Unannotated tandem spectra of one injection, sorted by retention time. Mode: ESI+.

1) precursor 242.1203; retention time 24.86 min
faint:
97.993	126.076	141.922	169.102	173.141	180.873	184.011	196.155	198.013	206.250	207.147	210.110	223.117
moderate:
183.071	200.100	225.230
intense:
181.991	224.193

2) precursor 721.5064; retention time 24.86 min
moderate:
115.130	211.092	255.119	279.957	373.158	374.386	399.932	549.303	605.374	667.476	703.416
intense:
123.042	137.057	181.084	195.100	357.146	371.162	595.324

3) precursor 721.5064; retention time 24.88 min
faint:
662.827
moderate:
533.515	593.371	594.445	633.413	636.265	637.114	646.606	663.543	665.502	675.289	685.445	686.546
intense:
595.290	661.422	702.827	703.611	704.507

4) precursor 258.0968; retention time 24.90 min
faint:
101.973	125.894	137.148	156.132	158.082	162.157	164.117	182.014	198.024	212.177	213.102	217.113	230.172	235.201	242.293
intense:
240.122	241.138

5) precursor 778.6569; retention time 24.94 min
faint:
731.550	742.950	760.649
moderate:
761.573
intense:
743.587

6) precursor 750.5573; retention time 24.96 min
faint:
607.849	648.447	663.437	665.245	686.594	687.546	690.466	691.588	692.414	702.556	704.581	706.200	714.340	731.789
moderate:
715.562	732.591	733.574
intense:
750.557

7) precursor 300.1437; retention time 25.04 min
faint:
72.017	106.129	134.111	142.039	160.011	199.040	202.022	205.084	208.100	209.989	219.992	241.027
moderate:
240.134	245.055	265.210	267.157	282.091
intense:
283.111

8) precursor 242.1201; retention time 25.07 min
faint:
98.121	101.112	122.037	165.042	171.004	184.119	185.112	213.127
moderate:
167.895	169.141	183.118	196.173	197.143	200.131	206.206	225.080
intense:
182.020	224.277

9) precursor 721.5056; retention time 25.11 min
moderate:
137.056	195.100	197.078	309.296	326.305	343.061	357.148	371.164	372.160	373.160	469.192	524.749	549.315	671.080
intense:
123.042	181.084	308.294	595.332

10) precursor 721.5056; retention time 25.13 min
faint:
291.298	438.276	454.225	455.427	533.309	591.182	660.871	663.029	675.527	684.844	685.862	686.869
moderate:
595.381	636.399	661.503	704.565
intense:
702.737	703.618

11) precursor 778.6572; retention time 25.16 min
faint:
731.383	760.625
moderate:
761.502
intense:
743.476

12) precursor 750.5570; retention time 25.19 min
faint:
494.282	547.442	662.492	666.364	687.571	689.615	691.425	693.546	704.338	718.604
moderate:
663.383	665.391	690.407	692.435	714.378
intense:
715.562	732.459	733.490

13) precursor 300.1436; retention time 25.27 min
faint:
97.088	110.985	161.162	213.079	230.146	243.094	252.117	270.045
moderate:
106.140	212.143	237.133	240.018	244.997	254.167	260.094	265.055
intense:
282.108	283.123

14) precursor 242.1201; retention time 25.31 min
faint:
123.029	125.105	133.151	144.033	148.187	154.109	157.079	163.119	182.979	183.975	206.083	207.062
moderate:
169.069	196.228	200.031
intense:
181.936	224.147	225.163

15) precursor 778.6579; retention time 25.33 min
faint:
731.544	760.599
moderate:
761.536
intense:
743.502

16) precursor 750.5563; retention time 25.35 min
faint:
630.538	669.521	687.250	693.744	706.667
moderate:
620.396	663.400	665.279	690.464	691.563	692.553	704.459	714.504	716.624	731.766
intense:
715.603	732.501	733.572

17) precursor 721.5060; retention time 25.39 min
faint:
99.898	453.416
moderate:
123.042	181.084	195.099	217.278	255.118	343.054	357.147	372.166	385.195	465.915	549.311	690.932
intense:
371.163	397.276	469.196	595.337

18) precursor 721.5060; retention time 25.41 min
faint:
469.306	547.337	591.325	645.546	647.453	662.422	675.534	686.578	694.827
moderate:
397.319	636.228	663.377	685.560	702.577	704.537
intense:
595.330	661.388	703.529

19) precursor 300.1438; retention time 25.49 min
faint:
119.040	138.014	157.193	158.187	163.118	209.178	228.011	242.001	254.208	255.783
moderate:
126.988	200.206	240.121	259.220	265.302	272.118	282.279
intense:
283.186

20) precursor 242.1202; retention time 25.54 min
faint:
126.049	138.172	142.133	196.215	198.211	209.076
moderate:
98.113	169.048	183.058	184.085	197.120	200.021	206.097	214.200	223.180
intense:
181.997	224.067	225.164

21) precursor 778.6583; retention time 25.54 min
faint:
109.037	257.796	440.262	447.454	491.340	766.138
moderate:
209.011	225.005	253.038	255.053	271.047
intense:
221.048	237.043	239.059

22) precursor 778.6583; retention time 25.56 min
faint:
731.493	760.662
moderate:
761.511
intense:
743.480

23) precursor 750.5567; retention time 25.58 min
faint:
426.311
moderate:
479.445	493.388	507.350	523.223	539.375	663.346	665.245	687.440	690.527	692.274	706.602	714.896	741.627
intense:
715.720	731.870	732.553	733.567

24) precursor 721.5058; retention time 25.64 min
faint:
95.085	107.966	123.041	181.084	197.080	263.712	308.086	357.146	372.164	661.437	670.175	707.344
moderate:
343.055	371.162	397.275
intense:
469.195	595.337

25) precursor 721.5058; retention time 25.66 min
faint:
397.322	469.129	531.387	551.449	591.433	633.315	636.315	643.664	663.382	665.394	685.439	687.355	689.382	702.601	704.500
moderate:
661.463	703.500
intense:
595.272

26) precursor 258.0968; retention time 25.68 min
faint:
111.033	123.107	154.171	155.079	168.066	171.181	195.019	213.191	223.233	235.215	238.264
moderate:
128.026	198.122	198.894	211.922	216.208
intense:
240.150	241.200

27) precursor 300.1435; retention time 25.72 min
faint:
140.992	168.170	187.127	199.181	242.275
moderate:
97.918	166.175	195.149	205.190	210.110	239.122	245.110	265.199
intense:
114.134	240.923	254.246	282.226	283.192

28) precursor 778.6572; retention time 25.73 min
faint:
112.080	172.992	266.905	273.052	366.370	420.433	544.012	626.246	670.403	699.407
moderate:
209.012	225.008	239.058	253.038	255.052	271.051
intense:
221.048	237.043

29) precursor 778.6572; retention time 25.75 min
faint:
731.448	742.828	760.500
moderate:
761.494
intense:
743.532

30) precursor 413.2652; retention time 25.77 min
faint:
171.000	189.102	283.208	302.160	353.168	355.278	396.240
moderate:
395.269
intense:
301.172

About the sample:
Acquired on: LTQ Velos ETD
This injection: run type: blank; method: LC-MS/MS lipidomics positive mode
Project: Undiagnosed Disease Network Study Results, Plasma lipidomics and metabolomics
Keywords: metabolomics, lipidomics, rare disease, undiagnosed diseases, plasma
